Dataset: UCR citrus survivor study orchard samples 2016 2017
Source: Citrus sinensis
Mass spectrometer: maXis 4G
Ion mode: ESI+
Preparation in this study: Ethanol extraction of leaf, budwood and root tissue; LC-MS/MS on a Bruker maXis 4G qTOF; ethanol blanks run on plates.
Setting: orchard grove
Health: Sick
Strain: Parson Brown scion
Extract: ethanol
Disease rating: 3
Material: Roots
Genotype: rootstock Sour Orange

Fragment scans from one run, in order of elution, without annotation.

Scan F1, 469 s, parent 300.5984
++++ [over 70%]: 289.089
+++ [30 to 70%]: 271.080 280.086
++ [10 to 30%]: 262.074
+ [up to 10%]: 177.050 182.070 210.067 229.081 241.084 271.044 280.056 281.035 299.058

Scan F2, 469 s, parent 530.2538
++++ [over 70%]: 485.195
+++ [30 to 70%]: 189.053
++ [10 to 30%]: 203.070 283.133 486.203 528.167
+ [up to 10%]: 175.039 190.056 229.082 255.098 286.069 287.076 363.088 530.255

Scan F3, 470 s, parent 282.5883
++++ [over 70%]: 271.079
++ [10 to 30%]: 262.071 280.084
+ [up to 10%]: 151.088 164.041 182.071 183.086 193.946 203.084 225.090 251.058 253.904 272.084 281.083

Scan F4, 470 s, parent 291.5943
++++ [over 70%]: 289.087
+++ [30 to 70%]: 280.081
++ [10 to 30%]: 177.039 231.085 247.065 251.064 259.069 262.078 265.062 269.076 271.076 286.254 290.089
+ [up to 10%]: 227.079

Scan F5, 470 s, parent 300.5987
++++ [over 70%]: 289.093
++ [10 to 30%]: 271.083 280.085
+ [up to 10%]: 122.037 182.074 240.862 242.057 256.059 266.997 269.937 280.801 287.087 294.941 296.083

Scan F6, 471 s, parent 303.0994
++++ [over 70%]: 280.088 289.089
+++ [30 to 70%]: 262.072 271.079
++ [10 to 30%]: 201.163 203.178 252.041 265.067 280.311 281.050 281.078 285.038 290.096 301.146

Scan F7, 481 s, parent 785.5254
++++ [over 70%]: 379.215
++ [10 to 30%]: 159.033 163.147 177.044 195.052 203.180 217.074 235.083 279.111 361.205 380.217 463.273 481.284 683.451

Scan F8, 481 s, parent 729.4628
++++ [over 70%]: 379.215
+++ [30 to 70%]: 235.085
++ [10 to 30%]: 159.033 163.148 177.043 195.055 217.074 323.152 361.205 380.218 397.226 425.221 481.283 729.461

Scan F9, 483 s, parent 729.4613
++++ [over 70%]: 379.215
+++ [30 to 70%]: 235.086
++ [10 to 30%]: 163.148 177.042 195.052 203.180 323.152 361.204 380.219 397.223 481.285 581.391 729.465
+ [up to 10%]: 683.452

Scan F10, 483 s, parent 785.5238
++++ [over 70%]: 379.215
+++ [30 to 70%]: 163.148 195.054 204.181 217.077 361.210 481.288 489.184
++ [10 to 30%]: 235.084 279.112 380.220 697.229 698.235 706.195

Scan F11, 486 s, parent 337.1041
++++ [over 70%]: 337.103
++ [10 to 30%]: 161.130
+ [up to 10%]: 81.064 121.100 159.029 210.919 235.165 247.103 261.163 276.903 278.899 286.055 294.073 310.094

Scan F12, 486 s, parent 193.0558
++++ [over 70%]: 133.040 170.043 193.052
+++ [30 to 70%]: 123.948 135.042 177.957 184.054 185.093
++ [10 to 30%]: 149.090 155.059

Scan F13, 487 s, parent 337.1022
++++ [over 70%]: 337.103
++ [10 to 30%]: 308.904
+ [up to 10%]: 81.064 116.998 145.099 203.167 203.950 212.917 270.084 282.907 296.332 301.180 303.236 312.915

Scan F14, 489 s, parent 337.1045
++++ [over 70%]: 337.104
+ [up to 10%]: 193.123 219.996 221.197 229.081 262.185 274.896 277.006 279.074 287.989 304.921 305.087 322.072 332.905

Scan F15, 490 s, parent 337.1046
++++ [over 70%]: 337.105
++ [10 to 30%]: 145.099
+ [up to 10%]: 95.014 134.076 148.040 155.055 161.032 189.964 191.941 216.062 259.100 264.934 267.090 311.088

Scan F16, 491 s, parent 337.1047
++++ [over 70%]: 337.107
++ [10 to 30%]: 229.080
+ [up to 10%]: 109.100 123.111 141.019 146.105 177.039 190.060 215.061 294.911 299.885 303.050 308.093 319.200

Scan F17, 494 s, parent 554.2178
++++ [over 70%]: 554.218
++ [10 to 30%]: 310.107
+ [up to 10%]: 268.060 280.061 308.061 311.111 322.109 324.082 338.102 339.105 340.123 506.156 536.213 537.209

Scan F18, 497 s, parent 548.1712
++++ [over 70%]: 548.169
+ [up to 10%]: 85.115 158.969 317.181 321.145 391.083 463.366 473.187 477.179 490.123 499.474 501.238 516.624 518.117

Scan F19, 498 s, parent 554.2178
++++ [over 70%]: 554.218
++ [10 to 30%]: 310.107 338.102
+ [up to 10%]: 242.048 255.050 270.043 280.061 308.047 311.110 324.081 339.107 340.111 506.162 536.207

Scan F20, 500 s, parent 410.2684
++++ [over 70%]: 410.270
+++ [30 to 70%]: 180.064
++ [10 to 30%]: 121.030 164.070 388.893
+ [up to 10%]: 181.071 241.092 248.131 249.130 275.074 292.910 315.053 342.204 374.110

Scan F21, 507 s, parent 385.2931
++++ [over 70%]: 385.293
++ [10 to 30%]: 314.882
+ [up to 10%]: 190.902 226.959 230.074 255.071 281.085 314.850 323.751 329.140 340.006 359.868 363.200 377.859

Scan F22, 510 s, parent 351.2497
++++ [over 70%]: 351.248
++ [10 to 30%]: 329.892 349.143
+ [up to 10%]: 157.014 276.863 291.854 297.887 300.913 309.903 318.928 320.897 333.174 338.133 349.064

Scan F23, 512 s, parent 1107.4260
++++ [over 70%]: 554.217
+++ [30 to 70%]: 555.220
++ [10 to 30%]: 338.102
+ [up to 10%]: 556.220

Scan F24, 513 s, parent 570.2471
++++ [over 70%]: 570.250
++ [10 to 30%]: 256.061 326.140 354.135 502.184
+ [up to 10%]: 244.061 258.077 268.061 270.077 286.068 324.087 327.141 328.155 552.232

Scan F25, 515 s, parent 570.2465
++++ [over 70%]: 570.249
++ [10 to 30%]: 502.188
+ [up to 10%]: 258.075 268.063 286.073 326.102 326.139 327.144 345.243 354.134 355.127 356.151 484.177 552.230

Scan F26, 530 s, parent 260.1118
++++ [over 70%]: 189.058 217.049 229.051 237.098 258.110
+++ [30 to 70%]: 200.060 202.024 205.047 214.062 222.752 228.074 230.049 246.102 253.953

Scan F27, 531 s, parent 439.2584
++++ [over 70%]: 409.186 409.688
+++ [30 to 70%]: 418.690
++ [10 to 30%]: 225.100 239.146 261.022 319.697 342.131 393.228 403.190 410.184 418.185 420.698 437.124

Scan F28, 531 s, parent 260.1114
++++ [over 70%]: 217.049 229.047 237.094
+++ [30 to 70%]: 139.986 153.013 168.088 173.062 201.048 205.045 206.056 217.082 228.083 249.107 249.758

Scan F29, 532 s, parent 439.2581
++++ [over 70%]: 409.180 409.686
+++ [30 to 70%]: 337.208 418.187
++ [10 to 30%]: 133.086 159.041 239.154 240.924 313.276 338.204 360.220 400.388 403.185 412.839

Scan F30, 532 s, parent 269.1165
++++ [over 70%]: 228.088
+++ [30 to 70%]: 237.095
++ [10 to 30%]: 186.061 195.118 197.093 201.077 209.895 210.079 219.088 248.821 249.109 252.024 260.113 269.116

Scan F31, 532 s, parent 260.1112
++++ [over 70%]: 217.049 229.049
+++ [30 to 70%]: 185.078 187.074 189.053 212.920 217.084 219.081 220.061 236.915 236.956 237.094 249.107 252.945

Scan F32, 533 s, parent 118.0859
++++ [over 70%]: 118.086
+ [up to 10%]: 106.517

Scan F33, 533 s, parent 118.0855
++++ [over 70%]: 118.086
+ [up to 10%]: 113.962

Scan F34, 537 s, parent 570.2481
++++ [over 70%]: 570.247
+++ [30 to 70%]: 354.135
++ [10 to 30%]: 326.138
+ [up to 10%]: 214.047 242.048 256.062 283.088 286.071 287.076 298.068 327.144 355.134 502.190 568.235

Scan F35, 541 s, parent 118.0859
++++ [over 70%]: 118.084
+ [up to 10%]: 85.943 98.994

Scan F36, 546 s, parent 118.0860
++++ [over 70%]: 118.086
+ [up to 10%]: 113.959

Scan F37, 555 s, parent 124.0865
++++ [over 70%]: 124.086
++ [10 to 30%]: 84.961

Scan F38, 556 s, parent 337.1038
++++ [over 70%]: 337.104
++ [10 to 30%]: 311.184 312.194 329.192
+ [up to 10%]: 120.090 174.983 199.063 234.171 250.161 260.919 277.030 294.186 305.372 335.217

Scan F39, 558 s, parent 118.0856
++++ [over 70%]: 118.086
++ [10 to 30%]: 116.047

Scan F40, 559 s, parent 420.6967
++++ [over 70%]: 341.123
+++ [30 to 70%]: 332.120 350.128 359.131
++ [10 to 30%]: 182.036 343.127 343.168 350.189 353.135 357.852 368.782 375.653 405.125 419.157

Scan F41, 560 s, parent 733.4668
++++ [over 70%]: 403.188
+++ [30 to 70%]: 335.126
++ [10 to 30%]: 334.118 353.265 404.189
+ [up to 10%]: 331.214 336.130 497.260 565.323 565.825

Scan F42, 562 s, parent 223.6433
++++ [over 70%]: 179.125 212.139
+++ [30 to 70%]: 149.007 156.977 170.127 203.134
++ [10 to 30%]: 143.958 194.125 194.974 199.993 200.125 212.907 221.188 222.088

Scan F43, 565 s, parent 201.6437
++++ [over 70%]: 179.126
++ [10 to 30%]: 84.950 108.038 124.108 141.932 144.991 156.031 156.986 161.117 170.124 190.125 192.033 198.056 199.139

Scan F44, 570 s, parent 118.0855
++++ [over 70%]: 118.086
+ [up to 10%]: 76.932

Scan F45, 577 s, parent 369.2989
++++ [over 70%]: 369.296
++ [10 to 30%]: 252.908 335.219 351.209
+ [up to 10%]: 85.063 109.064 203.054 229.058 229.091 252.882 322.860 329.896 338.894 347.897

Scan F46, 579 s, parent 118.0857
++++ [over 70%]: 118.084
++ [10 to 30%]: 94.942

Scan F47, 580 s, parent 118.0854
++++ [over 70%]: 118.086
++ [10 to 30%]: 116.029

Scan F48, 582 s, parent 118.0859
++++ [over 70%]: 118.086
+ [up to 10%]: 76.934

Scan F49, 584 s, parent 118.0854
++++ [over 70%]: 118.086
+ [up to 10%]: 107.517

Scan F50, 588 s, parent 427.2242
++++ [over 70%]: 427.223
++ [10 to 30%]: 186.929 283.265 311.062 312.166 313.857 349.918 382.127 388.848 397.278 399.857 400.429 411.398
+ [up to 10%]: 382.943

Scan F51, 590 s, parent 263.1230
++++ [over 70%]: 240.105 249.113
+++ [30 to 70%]: 231.106
++ [10 to 30%]: 177.051 188.063 198.949 233.020 242.011 242.843 249.845 250.123 258.120 259.952 261.127

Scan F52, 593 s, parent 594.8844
++++ [over 70%]: 594.883
+++ [30 to 70%]: 593.279
++ [10 to 30%]: 467.295 467.799 580.884
+ [up to 10%]: 359.239 402.246 411.258 415.764 461.226 471.776 523.850 533.253 581.385

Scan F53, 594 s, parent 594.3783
++++ [over 70%]: 594.380
+ [up to 10%]: 86.096 255.131 345.232 354.711 393.769 410.749 445.207 467.295 505.224 533.252 580.378 580.885 586.391

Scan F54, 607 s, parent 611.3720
++++ [over 70%]: 611.372
+ [up to 10%]: 368.209 371.212 387.676 405.224 427.744 438.265 484.292 507.333 531.311 540.825 541.292 546.824 597.374

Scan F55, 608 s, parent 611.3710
++++ [over 70%]: 611.373
+ [up to 10%]: 121.106 192.792 303.168 350.195 362.726 371.707 410.747 427.759 429.253 477.265 484.292 528.840 541.330

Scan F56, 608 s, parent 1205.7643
++++ [over 70%]: 1205.768
+ [up to 10%]: 261.149 311.128 587.599 611.385 611.893 800.525 820.787 849.562 1030.702 1036.696 1177.769 1178.768 1184.787

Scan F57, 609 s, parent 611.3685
++++ [over 70%]: 611.371
+ [up to 10%]: 86.096 284.155 301.137 339.683 364.705 385.711 405.035 427.743 460.212 483.810 553.839 589.370 590.242

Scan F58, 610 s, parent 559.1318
++++ [over 70%]: 559.132
+ [up to 10%]: 223.065 225.040 285.010 287.000 300.069 357.078 373.103 373.394 472.012 512.691 512.811 524.122 557.309

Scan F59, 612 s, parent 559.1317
++++ [over 70%]: 559.131
+ [up to 10%]: 223.060 224.063 225.050 227.038 285.012 287.005 299.056 299.084 301.062 357.068 372.098 373.098 374.097

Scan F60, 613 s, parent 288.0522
++++ [over 70%]: 288.052
+++ [30 to 70%]: 167.058 225.041 281.028
++ [10 to 30%]: 83.088 188.965 189.086 190.999 223.039 236.037 241.026 251.046 252.041 286.305

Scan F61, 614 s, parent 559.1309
++++ [over 70%]: 559.131
+ [up to 10%]: 223.062 225.040 299.059 301.062 357.072 372.104 373.100 374.098 375.095 378.285 497.199 515.205 557.444

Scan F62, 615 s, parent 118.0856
++++ [over 70%]: 118.085
+ [up to 10%]: 76.933

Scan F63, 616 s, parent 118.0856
++++ [over 70%]: 118.084
+ [up to 10%]: 76.930 93.956 94.942

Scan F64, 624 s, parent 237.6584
++++ [over 70%]: 226.150
+++ [30 to 70%]: 131.000 149.011 217.147
++ [10 to 30%]: 109.094 167.027 208.142 219.235
+ [up to 10%]: 85.104 86.974 178.094 208.922 215.938 217.870

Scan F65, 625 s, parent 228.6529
++++ [over 70%]: 175.040 187.039
+++ [30 to 70%]: 131.050 173.054 186.979 201.092
++ [10 to 30%]: 92.058 95.088 149.010 185.058 204.142 204.938 212.124 217.147

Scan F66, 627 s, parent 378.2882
++++ [over 70%]: 267.268 359.319 378.284
+++ [30 to 70%]: 85.065 97.089 121.036 162.907 245.139 267.248 339.938 341.303 342.279 359.237 362.866

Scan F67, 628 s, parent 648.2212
++++ [over 70%]: 648.227
+++ [30 to 70%]: 338.101
++ [10 to 30%]: 311.137 339.099 340.120
+ [up to 10%]: 169.017 272.059 309.065 310.109 466.240 558.762 562.466 631.833 645.286

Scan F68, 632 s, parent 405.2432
++++ [over 70%]: 405.244
++ [10 to 30%]: 200.079 243.107 253.084 403.186
+ [up to 10%]: 168.108 187.113 211.073 222.925 229.100 331.172 333.147 357.188 362.272

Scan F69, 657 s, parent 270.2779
++++ [over 70%]: 252.266 260.013
+++ [30 to 70%]: 83.083 150.920 155.082 210.120 213.129 225.139 229.208 230.147 234.859 248.029 250.941 264.983

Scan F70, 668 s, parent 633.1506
++++ [over 70%]: 633.152
+ [up to 10%]: 223.062 225.039 225.059 338.103 355.067 356.066 357.072 373.098 374.101 445.121 448.125 595.089 621.888

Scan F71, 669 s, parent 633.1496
++++ [over 70%]: 633.150
+ [up to 10%]: 223.061 225.064 287.000 299.066 355.072 356.069 357.066 358.069 371.102 372.099 373.104 375.098 447.127

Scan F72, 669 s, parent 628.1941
++++ [over 70%]: 371.100
+++ [30 to 70%]: 223.065 225.044 299.062 355.069
++ [10 to 30%]: 281.054 285.010 286.005 297.082 300.069 356.071 359.032 372.103 445.123

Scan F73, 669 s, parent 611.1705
++++ [over 70%]: 355.068 371.100
+++ [30 to 70%]: 223.063 225.040 285.007 356.074 359.026 372.101
++ [10 to 30%]: 224.062 287.007 299.062 357.069 373.091 429.085

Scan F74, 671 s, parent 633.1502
++++ [over 70%]: 633.149
+ [up to 10%]: 286.961 301.087 303.016 337.105 356.981 371.103 372.104 373.103 444.818 466.736 530.752 567.800 572.712

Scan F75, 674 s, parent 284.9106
++++ [over 70%]: 228.898 261.890 279.902
+++ [30 to 70%]: 117.095 178.896 220.823 238.884 240.871 251.909 256.888 262.897 262.965 263.886 283.248

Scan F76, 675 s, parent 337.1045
++++ [over 70%]: 337.107
++ [10 to 30%]: 295.918 311.894 313.892
+ [up to 10%]: 85.100 115.954 174.898 184.890 214.870 240.107 270.898 289.864

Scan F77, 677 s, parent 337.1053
++++ [over 70%]: 337.106
++ [10 to 30%]: 162.916 163.151 195.866 254.244 254.903 307.861 312.142 324.857 334.873
+ [up to 10%]: 184.968 294.101 296.338 312.868

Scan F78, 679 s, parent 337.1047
++++ [over 70%]: 337.101
+++ [30 to 70%]: 321.314
++ [10 to 30%]: 83.084 118.877 149.131 227.258 246.029 254.237 280.849 292.850 303.324 303.892 313.811 329.888

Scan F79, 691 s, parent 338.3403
++++ [over 70%]: 338.345
++ [10 to 30%]: 83.086 107.030 112.086 184.167 191.180 276.876 294.987 318.898
+ [up to 10%]: 81.068 95.085 97.101 168.041 203.093

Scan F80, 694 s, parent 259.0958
++++ [over 70%]: 259.092
++ [10 to 30%]: 185.874 200.061 203.017 203.070 204.151 217.080 218.048 220.880 229.046 243.100 244.073 252.946 253.904

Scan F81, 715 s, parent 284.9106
++++ [over 70%]: 279.910
++ [10 to 30%]: 115.965 117.959 184.876 192.876 211.875 222.865 233.901 238.880 251.875 251.912 261.888 262.897 263.904

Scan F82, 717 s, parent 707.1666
++++ [over 70%]: 707.173
+ [up to 10%]: 285.813 297.074 325.287 357.052 388.741 423.830 440.050 445.111 447.113 483.743 549.670 601.950 620.716

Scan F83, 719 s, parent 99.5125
++++ [over 70%]: 97.011
++ [10 to 30%]: 79.001 88.000

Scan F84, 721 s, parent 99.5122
++++ [over 70%]: 97.009
+++ [30 to 70%]: 74.937 88.006 98.010

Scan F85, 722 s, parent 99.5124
++++ [over 70%]: 97.011
+++ [30 to 70%]: 96.978
++ [10 to 30%]: 98.001

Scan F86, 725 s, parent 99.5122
++++ [over 70%]: 88.004 98.009
+++ [30 to 70%]: 97.008 97.990
++ [10 to 30%]: 92.947

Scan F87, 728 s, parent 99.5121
++++ [over 70%]: 99.510
+++ [30 to 70%]: 83.997 97.005

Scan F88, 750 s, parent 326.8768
++++ [over 70%]: 261.892
++ [10 to 30%]: 90.979 158.964 182.047 217.908 255.061 256.888 263.890 279.904 280.904 281.896 282.898 284.909 325.219

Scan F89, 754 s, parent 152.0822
++++ [over 70%]: 152.079
++ [10 to 30%]: 118.964 123.089 124.051 124.087 125.083
+ [up to 10%]: 82.944 109.075 133.928

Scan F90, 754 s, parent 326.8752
++++ [over 70%]: 261.890
+++ [30 to 70%]: 238.881 243.882
++ [10 to 30%]: 158.969 184.886 192.876 233.899 234.903 256.882 262.895 263.885 279.904 281.904 284.105

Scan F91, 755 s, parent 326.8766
++++ [over 70%]: 261.895
++ [10 to 30%]: 90.975 158.964 189.965 220.870 228.894 233.898 243.884 263.887 279.905 280.918 281.895 285.909 302.935
